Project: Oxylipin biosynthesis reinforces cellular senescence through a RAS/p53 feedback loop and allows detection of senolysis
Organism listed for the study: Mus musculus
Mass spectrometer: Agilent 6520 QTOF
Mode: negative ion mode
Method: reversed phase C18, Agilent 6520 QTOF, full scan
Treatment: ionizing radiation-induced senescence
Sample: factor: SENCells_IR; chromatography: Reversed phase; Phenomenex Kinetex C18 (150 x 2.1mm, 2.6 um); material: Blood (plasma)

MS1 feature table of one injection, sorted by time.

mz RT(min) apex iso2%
405.273 23.38 9.5e2 -
854.538 23.38 9.1e2 -
557.385 23.38 8.5e2 -
917.558 23.38 8.3e2 -
514.892 23.40 8.0e2 -
395.345 23.42 2.1e3 -
303.231 23.42 1.7e3 -
131.071 23.42 1.4e3 -
718.534 23.42 1.2e3 -
703.536 23.42 8.4e2 -
473.304 23.43 2.2e3 -
695.316 23.43 1.8e3 -
425.320 23.43 1.2e3 -
431.333 23.43 1.2e3 -
891.589 23.43 9.4e2 -
623.479 23.43 8.6e2 -
153.091 23.45 2.3e3 -
145.052 23.45 2.0e3 -
137.060 23.45 1.5e3 -
867.588 23.45 8.3e2 -
769.525 23.45 7.9e2 -
153.055 23.47 1.3e3 -
750.537 23.47 1.3e3 -
187.061 23.47 7.9e2 -
293.177 23.48 2.0e3 -
321.173 23.48 1.5e3 -
740.506 23.48 1.4e3 -
847.532 23.48 1.3e3 -
776.530 23.48 7.8e2 -
155.105 23.50 1.9e3 -
81.036 23.50 1.1e3 -
236.107 23.50 9.4e2 -
159.066 23.52 1.3e3 -
174.967 23.52 1.2e3 -
873.552 23.53 1.5e3 -
915.587 23.53 1.3e3 -
243.137 23.53 1.1e3 -
498.916 23.53 1.0e3 -
599.369 23.53 8.8e2 -
820.538 23.53 8.8e2 -
966.001 23.53 7.7e2 -
725.584 23.55 1.6e3 -
325.236 23.55 1.4e3 -
409.326 23.55 1.2e3 -
812.547 23.55 9.2e2 -
553.390 23.55 7.9e2 -
821.557 23.55 7.9e2 -
788.541 23.57 1.9e3 -
96.960 23.57 1.8e3 -
165.124 23.57 1.3e3 -
165.092 23.57 1.3e3 -
728.537 23.57 1.0e3 -
123.044 23.57 8.9e2 -
939.130 23.59 1.7e3 -
789.522 23.59 1.2e3 -
649.483 23.59 1.2e3 -
1081.897 23.59 1.0e3 -
781.489 23.59 9.6e2 -
130.086 23.59 8.8e2 -
715.502 23.59 8.7e2 -
381.330 23.60 1.6e3 -
121.065 23.60 1.0e3 -
637.475 23.60 8.4e2 -
221.152 23.62 1.9e3 -
187.061 23.62 1.2e3 -
184.178 23.62 9.9e2 -
125.024 23.62 8.3e2 -
305.241 23.62 8.0e2 -
387.203 23.64 1.3e3 -
637.433 23.64 1.1e3 -
411.313 23.64 8.8e2 -
313.209 23.65 9.3e2 -
143.069 23.67 1.6e3 -
143.105 23.67 1.4e3 -
151.110 23.67 1.0e3 -
775.547 23.67 1.0e3 -
167.139 23.67 9.2e2 -
728.524 23.67 9.0e2 -
163.111 23.67 8.0e2 -
114.064 23.67 7.7e2 -
711.451 23.69 1.2e3 -
525.399 23.69 1.1e3 -
825.537 23.69 9.7e2 -
928.557 23.69 9.6e2 -
357.273 23.69 8.9e2 -
181.154 23.70 1.2e3 -
200.172 23.70 9.9e2 -
737.534 23.70 9.6e2 -
195.136 23.72 1.7e3 -
137.095 23.72 1.6e3 -
88.010 23.72 8.8e2 -
715.606 23.74 2.3e3 -
378.916 23.74 1.4e3 -
890.583 23.74 1.1e3 -
397.301 23.74 9.1e2 -
527.379 23.74 8.8e2 -
770.862 23.74 8.4e2 -
642.567 23.74 8.0e2 -
692.515 23.75 1.7e3 -
89.024 23.75 1.4e3 -
